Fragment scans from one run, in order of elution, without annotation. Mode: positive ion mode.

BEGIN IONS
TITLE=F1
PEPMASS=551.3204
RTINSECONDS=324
551.317 100
549.307 27
125.094 9
477.254 9
549.398 9
548.052 8
548.399 8
96.919 7
406.214 7
498.555 7
496.360 7
548.340 7
549.058 6
164.992 5
END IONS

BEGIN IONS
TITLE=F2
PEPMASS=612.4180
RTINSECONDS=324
612.414 100
609.343 11
411.361 10
283.263 7
609.441 6
610.352 6
276.209 5
608.894 4
81.025 4
117.089 4
413.377 4
215.140 4
266.803 4
437.357 4
END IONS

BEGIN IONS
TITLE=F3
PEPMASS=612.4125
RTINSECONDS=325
612.413 100
610.432 9
609.347 7
610.363 7
609.414 6
283.257 5
206.202 3
243.028 3
186.115 3
330.257 3
223.138 3
244.162 3
258.146 2
591.413 2
END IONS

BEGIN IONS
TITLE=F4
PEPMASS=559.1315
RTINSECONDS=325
559.132 100
87.038 9
200.118 7
557.336 5
225.055 4
357.072 3
357.219 3
365.024 3
373.094 3
287.003 3
229.162 3
556.439 3
185.158 2
557.290 2
END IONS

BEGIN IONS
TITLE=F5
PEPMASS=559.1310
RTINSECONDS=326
559.133 100
374.103 4
227.160 4
557.429 4
117.085 4
219.127 3
301.210 3
557.347 3
476.281 3
557.379 3
358.059 3
227.043 3
355.065 3
385.273 3
END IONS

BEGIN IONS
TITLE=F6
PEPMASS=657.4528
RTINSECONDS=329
657.455 100
655.448 3
655.395 2
252.212 2
654.461 2
655.490 2
221.123 2
533.136 2
391.138 2
642.495 2
130.059 1
494.343 1
349.244 1
400.206 1
END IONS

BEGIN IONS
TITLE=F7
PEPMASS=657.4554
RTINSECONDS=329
657.455 100
637.158 5
654.492 4
219.116 3
499.383 2
585.399 2
233.161 2
338.100 2
462.334 2
655.465 2
369.109 2
517.265 2
645.934 2
653.448 2
END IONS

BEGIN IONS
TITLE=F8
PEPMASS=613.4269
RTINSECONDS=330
613.427 100
611.411 12
611.906 4
610.350 2
609.858 2
340.077 2
480.255 2
609.951 2
232.209 2
203.181 2
403.293 2
87.038 1
189.174 1
444.310 1
END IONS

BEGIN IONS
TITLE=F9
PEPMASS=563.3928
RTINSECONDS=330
207.134 100
563.386 90
298.141 52
267.155 47
251.122 36
165.085 26
208.134 22
309.278 22
266.142 22
299.140 18
561.412 18
560.423 17
299.314 15
561.382 15
END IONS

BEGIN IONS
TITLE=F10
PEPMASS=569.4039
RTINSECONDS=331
569.404 100
566.311 9
567.416 7
567.310 6
227.113 6
219.203 5
535.505 5
159.094 5
164.082 5
310.308 5
490.008 5
550.476 5
169.120 4
291.154 4
END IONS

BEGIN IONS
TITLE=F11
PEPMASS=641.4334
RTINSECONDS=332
641.434 100
639.389 8
639.450 6
391.299 5
215.135 4
405.299 3
108.080 3
638.605 3
273.182 3
512.232 3
638.401 3
175.136 3
373.278 3
115.063 2
END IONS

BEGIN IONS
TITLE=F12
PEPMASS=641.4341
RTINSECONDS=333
641.434 100
244.166 3
639.883 3
639.619 3
186.123 3
117.083 3
638.509 3
638.464 3
639.538 2
115.075 2
305.157 2
360.983 2
177.108 2
568.333 2
END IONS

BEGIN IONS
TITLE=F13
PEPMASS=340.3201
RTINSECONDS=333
340.321 100
102.086 47
338.104 47
239.235 8
81.065 6
338.343 5
103.090 5
268.224 4
149.129 4
189.015 4
83.076 4
176.954 4
151.110 3
174.986 3
END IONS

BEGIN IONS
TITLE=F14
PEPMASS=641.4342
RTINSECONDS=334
641.434 100
639.462 7
639.409 5
639.378 4
639.504 4
638.492 4
545.379 3
638.912 3
327.318 3
245.165 3
214.132 3
351.178 3
163.048 3
221.131 3
END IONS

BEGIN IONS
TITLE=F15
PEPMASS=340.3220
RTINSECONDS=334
340.320 100
338.104 66
102.087 38
239.235 6
157.110 6
293.135 6
109.097 5
127.139 5
84.074 5
338.346 5
97.096 5
151.144 5
338.369 5
211.057 4
END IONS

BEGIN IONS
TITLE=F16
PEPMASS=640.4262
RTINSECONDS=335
640.424 100
637.509 21
297.288 16
602.027 13
529.396 13
638.400 13
326.200 12
136.049 11
638.468 10
163.089 10
335.077 9
423.371 9
638.865 9
196.863 9
END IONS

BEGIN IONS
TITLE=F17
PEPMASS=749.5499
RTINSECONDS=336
385.234 100
746.552 90
229.003 83
357.278 73
351.176 69
747.455 69
746.477 60
385.743 58
716.857 58
313.225 56
528.974 56
747.580 56
234.175 54
359.281 54
END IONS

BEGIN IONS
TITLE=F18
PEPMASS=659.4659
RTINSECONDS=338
117.088 100
215.142 55
505.333 53
657.490 47
157.100 39
101.090 36
349.269 36
409.267 35
99.075 33
495.330 32
657.426 31
291.217 30
244.161 29
657.543 27
END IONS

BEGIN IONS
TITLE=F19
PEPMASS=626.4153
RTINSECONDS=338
623.032 100
624.032 32
626.415 21
622.024 5
624.451 3
623.422 3
245.941 2
541.012 2
413.972 2
290.918 2
477.001 2
END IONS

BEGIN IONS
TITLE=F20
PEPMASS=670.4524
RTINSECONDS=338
670.457 100
668.483 11
667.501 10
667.795 9
668.125 7
667.405 6
667.452 6
407.207 5
175.131 4
511.456 4
344.851 4
644.367 4
355.236 4
429.289 4
END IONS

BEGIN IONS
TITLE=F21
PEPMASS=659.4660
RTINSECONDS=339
215.145 100
117.087 99
186.123 97
244.170 74
157.101 66
233.171 58
273.187 56
175.130 49
302.706 47
302.208 47
657.475 46
447.289 45
656.468 40
380.243 39
END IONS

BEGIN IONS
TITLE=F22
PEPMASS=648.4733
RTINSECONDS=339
337.104 100
175.129 75
117.087 62
166.126 50
233.178 34
99.076 31
137.103 29
646.480 29
108.081 28
204.151 28
195.147 24
262.198 22
101.090 20
338.111 20
END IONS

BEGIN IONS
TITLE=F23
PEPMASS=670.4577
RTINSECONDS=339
670.456 100
667.521 9
668.116 9
667.787 8
667.451 6
668.502 6
668.455 5
244.161 4
365.135 4
564.368 4
668.794 3
235.210 3
666.795 3
175.131 3
END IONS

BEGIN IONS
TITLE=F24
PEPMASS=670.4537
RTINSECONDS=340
670.458 100
667.451 13
667.791 9
667.399 6
668.114 5
117.084 4
302.204 4
233.174 4
626.533 3
445.278 3
667.978 3
668.465 3
668.741 3
401.241 2
END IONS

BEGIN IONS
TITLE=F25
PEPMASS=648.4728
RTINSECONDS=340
337.105 100
108.082 92
233.170 86
175.134 58
137.104 51
117.088 49
166.126 36
99.075 34
115.069 29
157.121 29
204.155 25
101.090 23
195.142 22
425.320 21
END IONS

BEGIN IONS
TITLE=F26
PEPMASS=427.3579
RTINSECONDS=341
427.360 100
425.374 27
425.347 22
203.178 20
245.226 17
137.132 13
107.084 12
205.191 11
331.259 10
343.239 10
85.056 10
207.139 10
305.315 10
277.141 9
END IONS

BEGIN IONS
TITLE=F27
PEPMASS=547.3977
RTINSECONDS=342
221.115 100
547.399 67
235.131 57
545.377 52
319.224 46
282.142 43
545.332 38
207.088 34
140.042 27
544.424 26
493.016 25
175.146 24
191.146 23
245.160 23
END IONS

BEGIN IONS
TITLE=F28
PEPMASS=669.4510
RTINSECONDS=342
669.448 100
667.511 45
667.785 41
667.460 33
666.497 13
185.111 12
518.706 9
563.378 9
279.138 9
643.605 8
667.397 8
666.548 8
157.122 7
138.005 7
END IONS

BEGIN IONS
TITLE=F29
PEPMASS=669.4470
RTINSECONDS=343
669.448 100
667.452 62
667.510 35
667.784 26
665.496 21
644.607 16
643.591 14
667.826 13
560.661 11
667.087 11
247.826 11
263.050 11
115.071 11
666.068 10
END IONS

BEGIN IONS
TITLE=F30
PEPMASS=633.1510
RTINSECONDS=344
633.148 100
357.064 7
356.071 7
373.102 5
358.077 5
297.083 4
355.071 4
631.394 4
359.069 4
223.064 4
87.040 4
631.462 3
371.102 3
300.061 3
END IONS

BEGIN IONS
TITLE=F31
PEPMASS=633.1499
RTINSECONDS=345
633.150 100
117.088 11
357.070 11
87.039 10
291.218 8
356.067 8
372.108 8
175.135 7
299.074 7
224.070 6
166.121 5
371.096 5
630.464 5
629.462 5
END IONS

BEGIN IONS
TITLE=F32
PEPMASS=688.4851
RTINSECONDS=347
186.121 100
117.087 83
157.099 62
244.163 62
273.185 59
175.126 50
215.143 49
505.343 32
233.169 32
331.220 26
389.248 25
447.295 24
206.137 23
99.076 20
END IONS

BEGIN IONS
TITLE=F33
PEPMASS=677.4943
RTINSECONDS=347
117.087 100
175.132 94
233.175 87
204.149 73
137.103 60
365.133 56
108.083 45
677.489 39
262.198 38
87.040 33
115.071 27
99.076 25
166.125 24
349.266 21
END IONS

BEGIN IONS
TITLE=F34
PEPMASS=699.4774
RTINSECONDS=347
699.478 100
697.510 5
175.129 4
696.979 4
331.230 3
215.143 3
157.101 3
337.101 3
697.551 2
331.735 2
332.229 2
654.541 2
506.347 2
186.124 2
END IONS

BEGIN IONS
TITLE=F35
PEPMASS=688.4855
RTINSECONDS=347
186.123 100
244.163 89
175.132 81
117.087 78
233.177 51
215.146 51
447.294 50
331.227 47
81.026 43
621.412 37
157.103 36
101.090 34
389.256 32
685.483 27
END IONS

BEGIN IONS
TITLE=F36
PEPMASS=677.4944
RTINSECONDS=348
117.086 100
204.154 96
108.081 78
175.132 75
233.172 63
137.104 55
365.134 51
166.121 25
425.311 24
366.138 22
116.077 21
157.120 21
262.194 20
337.109 20
END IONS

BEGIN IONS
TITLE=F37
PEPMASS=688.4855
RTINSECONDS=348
244.163 100
186.122 91
273.187 69
215.144 62
117.087 58
175.131 54
185.114 48
115.072 42
302.204 37
233.170 30
686.452 27
389.250 21
505.332 21
621.413 20
END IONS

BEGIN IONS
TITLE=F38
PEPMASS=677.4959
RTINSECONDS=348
175.131 100
108.083 90
204.154 84
117.087 68
233.172 64
115.071 48
262.194 46
137.102 42
365.135 39
99.075 34
195.147 26
291.215 24
166.128 22
157.122 20
END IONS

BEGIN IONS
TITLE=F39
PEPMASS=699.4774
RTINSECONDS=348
699.475 100
302.205 4
697.498 3
157.101 3
696.461 3
115.072 2
476.333 2
244.160 2
696.986 2
689.517 2
679.757 2
681.457 2
165.151 2
636.936 2
END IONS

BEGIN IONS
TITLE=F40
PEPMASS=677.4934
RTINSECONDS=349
175.129 100
117.086 71
137.104 70
233.173 70
166.126 50
204.154 49
365.135 49
108.084 40
291.216 39
337.100 34
115.067 25
675.526 25
195.141 22
146.112 18
END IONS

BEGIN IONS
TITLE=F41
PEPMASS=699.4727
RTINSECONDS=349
699.475 100
696.992 6
186.121 4
233.176 4
697.344 3
487.316 3
348.216 2
697.508 2
354.291 2
389.245 2
570.435 2
612.454 2
693.106 2
695.965 2
END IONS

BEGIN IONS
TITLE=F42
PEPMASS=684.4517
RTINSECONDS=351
684.458 100
680.940 20
681.527 16
302.201 15
681.442 14
338.111 12
203.131 12
223.030 10
215.131 9
539.816 9
681.984 9
80.941 8
233.108 8
423.361 8
END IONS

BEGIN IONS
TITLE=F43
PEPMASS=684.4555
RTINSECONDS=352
684.461 100
680.945 27
681.958 13
297.024 11
681.489 11
249.006 11
117.088 10
287.186 10
681.458 9
681.553 9
365.134 8
315.029 8
519.299 8
331.303 7
END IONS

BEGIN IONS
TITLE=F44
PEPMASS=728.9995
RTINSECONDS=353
729.002 100
337.106 69
338.112 17
290.828 13
725.442 13
215.141 13
726.515 11
621.413 10
725.488 9
479.345 9
577.667 9
727.425 9
175.129 8
210.138 7
END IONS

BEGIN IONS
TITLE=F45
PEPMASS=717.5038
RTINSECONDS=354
186.122 100
273.187 87
215.143 85
244.164 82
115.071 38
175.128 37
447.292 36
563.369 34
389.249 28
679.466 27
360.247 26
505.338 24
117.083 23
157.120 23
END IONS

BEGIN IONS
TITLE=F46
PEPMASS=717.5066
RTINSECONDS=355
215.145 100
186.122 93
117.087 80
244.166 77
389.254 74
302.207 68
175.131 50
157.100 50
505.337 45
447.287 41
715.527 36
331.230 32
506.342 26
81.025 26
END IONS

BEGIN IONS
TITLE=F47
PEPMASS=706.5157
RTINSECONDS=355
117.087 100
175.130 87
233.175 78
137.103 45
115.071 43
262.196 43
108.082 38
204.155 35
166.125 33
291.217 31
195.148 29
99.077 27
365.140 25
541.396 22
END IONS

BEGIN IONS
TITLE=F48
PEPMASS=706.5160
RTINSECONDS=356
175.132 100
262.196 85
108.083 82
117.087 80
233.174 73
204.154 55
291.217 49
137.103 45
99.074 31
365.131 31
195.145 27
157.120 27
115.071 22
309.229 21
END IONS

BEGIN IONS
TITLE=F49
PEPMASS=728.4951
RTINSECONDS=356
728.497 100
244.165 4
726.012 4
117.088 4
726.536 4
337.103 3
447.303 3
215.144 2
331.219 2
389.256 2
175.126 2
157.121 2
423.360 2
621.401 2
END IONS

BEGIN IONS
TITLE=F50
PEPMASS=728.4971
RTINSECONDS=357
728.496 100
726.023 6
99.074 4
726.535 4
273.189 3
685.451 3
117.087 3
725.512 3
302.205 2
387.232 2
149.052 2
584.341 2
588.998 2
185.116 2
END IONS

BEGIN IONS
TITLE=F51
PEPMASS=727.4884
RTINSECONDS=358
727.493 100
724.549 14
725.512 13
215.150 12
505.327 12
232.158 10
228.058 9
298.881 9
195.794 8
235.161 8
301.699 8
199.022 7
663.991 7
534.858 7
END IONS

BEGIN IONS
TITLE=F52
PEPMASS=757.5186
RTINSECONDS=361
757.518 100
755.546 11
737.504 10
291.227 8
755.034 8
754.513 7
755.607 6
536.410 5
115.074 5
277.208 4
600.171 4
755.471 4
505.581 4
117.096 4
END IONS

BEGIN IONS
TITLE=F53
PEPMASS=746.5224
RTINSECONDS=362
244.165 100
215.142 78
186.121 62
273.183 55
115.072 43
233.172 43
175.131 37
117.089 30
563.376 29
360.251 26
99.076 26
389.270 24
679.459 23
331.230 23
END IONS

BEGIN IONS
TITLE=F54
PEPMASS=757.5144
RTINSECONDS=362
757.516 100
755.048 6
755.540 5
175.129 4
754.533 3
115.072 3
563.377 2
415.238 2
750.138 2
591.446 2
652.101 2
621.399 2
545.371 2
95.082 2
END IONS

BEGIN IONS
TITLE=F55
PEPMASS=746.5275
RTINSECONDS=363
273.187 100
233.175 83
215.145 73
186.119 64
117.085 59
244.166 54
302.206 51
175.130 42
447.290 39
331.225 37
99.077 37
389.252 34
115.072 33
185.115 29
END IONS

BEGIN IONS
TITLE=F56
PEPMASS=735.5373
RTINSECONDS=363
175.130 100
233.173 70
117.087 60
108.081 54
137.103 51
204.154 51
166.125 44
195.148 38
262.197 37
291.219 28
349.262 28
99.074 26
115.068 26
425.312 19
END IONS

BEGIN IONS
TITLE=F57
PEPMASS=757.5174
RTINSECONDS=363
757.516 100
755.042 4
755.536 3
244.171 3
389.265 2
291.218 2
505.336 2
679.455 2
233.165 2
156.090 1
661.717 1
186.132 1
207.126 1
235.158 1
END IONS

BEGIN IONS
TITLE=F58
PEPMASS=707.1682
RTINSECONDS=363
707.171 100
365.133 13
431.085 13
356.072 12
372.101 11
300.074 8
447.112 7
224.066 7
226.040 7
373.095 7
448.127 7
705.506 6
359.030 6
371.107 6
END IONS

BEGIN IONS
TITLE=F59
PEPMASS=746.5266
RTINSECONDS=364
215.143 100
244.165 93
186.122 88
273.186 84
175.130 68
447.295 62
117.086 55
331.230 53
563.375 46
185.112 44
389.248 43
233.171 41
99.075 38
243.158 33
END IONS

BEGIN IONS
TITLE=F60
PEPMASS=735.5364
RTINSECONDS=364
233.171 100
175.131 94
117.088 93
262.196 88
137.102 81
204.152 71
166.125 57
108.080 40
115.071 33
99.076 28
291.217 25
425.311 25
349.246 25
483.348 25
END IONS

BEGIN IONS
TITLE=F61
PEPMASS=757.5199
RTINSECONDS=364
757.518 100
755.555 4
755.044 3
186.124 3
563.368 3
115.071 3
505.339 2
389.251 2
754.528 2
737.488 1
753.457 1
248.160 1
430.384 1
340.232 1
END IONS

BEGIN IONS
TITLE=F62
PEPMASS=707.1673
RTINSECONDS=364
707.169 100
371.102 15
373.096 13
357.072 12
223.060 11
355.073 11
430.084 9
356.065 8
301.060 8
374.101 6
447.121 6
225.046 6
359.025 6
372.111 5
END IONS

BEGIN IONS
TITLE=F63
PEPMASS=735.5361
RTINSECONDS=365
175.129 100
233.175 95
117.087 66
108.081 57
204.152 53
137.105 50
262.195 44
291.219 41
115.072 30
166.128 27
157.118 24
195.144 21
101.092 21
99.077 20
END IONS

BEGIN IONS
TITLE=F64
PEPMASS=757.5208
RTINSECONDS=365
757.518 100
755.041 6
186.121 6
755.540 4
505.339 3
302.211 3
337.100 3
754.523 2
115.073 2
679.452 2
563.375 2
541.393 2
294.241 1
157.102 1
END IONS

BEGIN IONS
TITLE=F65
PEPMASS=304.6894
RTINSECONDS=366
171.977 100
293.182 73
173.970 48
280.898 48
141.981 39
169.099 35
294.184 33
139.988 30
294.676 29
270.913 29
228.112 26
293.681 25
210.135 24
272.996 22
END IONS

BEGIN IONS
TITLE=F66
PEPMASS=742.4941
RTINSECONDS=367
742.499 100
186.121 40
273.187 19
447.281 18
81.026 17
215.138 17
117.087 16
173.113 15
739.566 15
302.215 14
503.325 14
740.561 13
233.178 13
389.249 13
END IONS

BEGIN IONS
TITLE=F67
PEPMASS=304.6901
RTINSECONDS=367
171.975 100
148.956 50
139.983 39
293.733 37
173.969 35
252.909 27
276.198 26
284.185 23
137.139 22
212.093 22
269.171 22
141.979 21
173.091 21
269.241 21
END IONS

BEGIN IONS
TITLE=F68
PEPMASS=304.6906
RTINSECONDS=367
171.975 100
293.182 39
139.982 34
191.103 33
287.203 33
303.136 32
173.976 29
243.117 28
203.124 27
292.182 26
193.090 26
131.078 24
206.197 22
241.873 21
END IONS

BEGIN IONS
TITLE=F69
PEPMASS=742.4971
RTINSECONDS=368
742.493 100
739.560 24
175.133 23
740.552 21
244.157 18
157.120 16
272.191 14
264.274 13
331.230 13
679.472 13
738.563 13
562.345 12
505.847 12
343.248 11
END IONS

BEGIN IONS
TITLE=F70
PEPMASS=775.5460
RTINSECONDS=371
244.166 100
117.087 93
157.102 80
273.187 80
505.340 79
331.229 66
737.507 61
447.294 61
186.122 60
175.132 60
233.173 59
215.144 49
99.078 48
337.102 46
END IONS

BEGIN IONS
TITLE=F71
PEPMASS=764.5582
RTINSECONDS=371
175.130 100
108.082 59
233.174 45
166.123 40
117.086 39
291.218 38
262.194 35
204.153 32
115.072 28
137.101 27
99.076 18
309.221 16
157.122 15
349.258 15
END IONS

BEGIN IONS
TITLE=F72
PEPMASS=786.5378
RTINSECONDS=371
786.538 100
784.566 6
447.296 4
784.068 4
215.161 3
87.039 3
776.055 3
784.760 3
216.112 2
448.301 2
206.139 2
216.999 2
744.730 2
99.077 2
END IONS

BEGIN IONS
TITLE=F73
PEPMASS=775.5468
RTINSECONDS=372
244.167 100
175.132 80
389.250 77
233.175 75
302.207 60
563.381 58
215.145 58
505.338 57
447.297 56
117.088 53
186.120 52
679.466 49
737.501 45
273.184 44
END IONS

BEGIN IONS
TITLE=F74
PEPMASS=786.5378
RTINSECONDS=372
786.538 100
784.560 3
505.346 3
447.288 3
783.605 3
782.590 3
784.094 3
365.136 2
273.188 2
784.049 2
115.072 2
564.370 2
159.149 2
207.144 2
END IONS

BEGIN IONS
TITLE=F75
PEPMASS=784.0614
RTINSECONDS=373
784.061 100
302.203 53
186.117 46
190.916 44
233.174 41
737.491 38
291.221 35
282.194 33
779.599 33
331.201 32
365.132 32
563.374 32
244.172 31
273.194 31
END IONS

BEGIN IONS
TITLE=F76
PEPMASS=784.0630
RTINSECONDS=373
784.064 100
564.396 49
621.428 49
186.119 45
447.306 40
704.327 36
115.067 35
679.435 31
765.046 29
215.159 28
519.906 27
487.313 26
758.508 26
377.236 26
END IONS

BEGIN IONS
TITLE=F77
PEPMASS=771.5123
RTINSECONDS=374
771.515 100
244.168 71
175.130 62
186.122 56
273.187 52
117.087 44
215.144 44
302.210 33
157.121 31
331.223 29
621.421 27
101.092 26
206.137 24
505.343 24
END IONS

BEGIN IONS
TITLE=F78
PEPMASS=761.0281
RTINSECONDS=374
175.131 100
108.082 61
117.088 60
233.176 52
115.069 37
229.142 35
99.074 34
204.150 31
137.104 27
101.093 26
425.307 25
367.271 22
262.195 22
291.214 22
END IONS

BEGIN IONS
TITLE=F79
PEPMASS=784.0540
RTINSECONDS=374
505.335 100
563.380 69
389.259 61
215.151 56
560.936 56
722.400 50
302.210 46
624.432 44
679.460 44
207.176 42
301.201 42
444.270 42
233.160 41
755.465 40
END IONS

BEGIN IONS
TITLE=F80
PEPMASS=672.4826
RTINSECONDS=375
357.280 100
117.088 53
108.080 37
175.131 35
233.172 34
137.103 23
166.126 23
234.832 22
157.119 17
299.259 17
224.168 16
355.265 14
416.305 14
81.022 12
END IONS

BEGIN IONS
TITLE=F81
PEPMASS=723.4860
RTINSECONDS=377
663.456 100
664.458 60
607.391 40
685.431 36
551.329 31
608.397 31
495.268 18
439.208 18
665.461 16
552.322 11
686.451 8
383.141 7
496.264 6
175.135 5
END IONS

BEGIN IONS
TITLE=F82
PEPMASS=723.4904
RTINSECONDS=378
663.456 100
664.456 50
607.392 47
685.437 43
551.327 40
495.265 23
608.394 21
665.455 13
439.205 12
686.436 12
496.267 7
383.143 5
552.326 5
609.403 4
END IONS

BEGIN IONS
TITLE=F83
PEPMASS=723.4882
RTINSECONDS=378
663.454 100
664.456 40
607.389 37
685.438 28
551.328 27
495.266 19
608.397 16
665.464 10
552.326 8
496.271 8
686.438 6
439.203 5
383.141 5
117.087 5
END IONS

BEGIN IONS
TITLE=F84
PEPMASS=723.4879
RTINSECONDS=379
663.454 100
664.458 45
685.436 32
607.391 27
551.330 17
665.461 14
495.267 13
608.394 11
686.441 10
552.331 7
439.206 5
496.270 5
383.142 3
666.465 2
END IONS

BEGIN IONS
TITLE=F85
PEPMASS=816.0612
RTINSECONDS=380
816.065 100
814.554 28
813.061 11
813.570 9
337.099 9
737.497 7
115.070 6
157.104 6
244.162 6
805.081 5
663.457 5
795.534 5
685.459 4
795.575 4
END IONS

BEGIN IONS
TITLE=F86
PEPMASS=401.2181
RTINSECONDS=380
352.680 100
353.178 32
353.680 31
354.180 20
399.312 18
387.001 17
204.975 13
368.212 13
389.704 11
199.072 9
326.992 9
379.707 9
399.243 8
354.671 8
END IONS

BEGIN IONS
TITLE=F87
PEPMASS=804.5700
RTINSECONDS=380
117.087 100
244.164 84
801.038 73
186.121 72
99.076 68
621.426 67
215.147 66
273.187 63
233.177 60
175.131 59
447.302 56
157.101 55
302.208 54
389.250 52
END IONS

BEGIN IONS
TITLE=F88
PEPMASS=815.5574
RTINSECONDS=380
815.563 100
813.085 7
115.069 5
795.541 4
813.568 4
447.292 4
302.211 4
117.085 3
87.037 3
244.164 3
552.333 3
563.373 3
215.144 3
812.070 3
END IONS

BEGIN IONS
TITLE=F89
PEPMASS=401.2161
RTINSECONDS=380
352.679 100
354.176 38
399.309 20
367.995 20
278.081 18
353.683 17
360.190 17
347.994 14
299.178 11
353.172 10
373.196 10
346.753 9
377.002 9
243.933 9
END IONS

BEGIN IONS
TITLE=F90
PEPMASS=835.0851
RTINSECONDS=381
173.076 100
476.339 28
215.142 17
505.338 16
679.463 16
302.213 16
81.029 15
301.207 15
273.183 14
360.747 13
389.254 13
186.130 12
216.143 10
233.177 10
END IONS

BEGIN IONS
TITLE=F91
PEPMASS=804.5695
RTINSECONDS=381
186.123 100
244.166 78
447.294 70
215.144 62
273.182 60
302.209 59
117.086 58
621.420 52
563.371 48
801.028 46
800.534 44
175.129 42
505.335 40
389.262 36
END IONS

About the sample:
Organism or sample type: Homo sapiens
Mass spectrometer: maXis
Data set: DrugMetabolism
MassIVE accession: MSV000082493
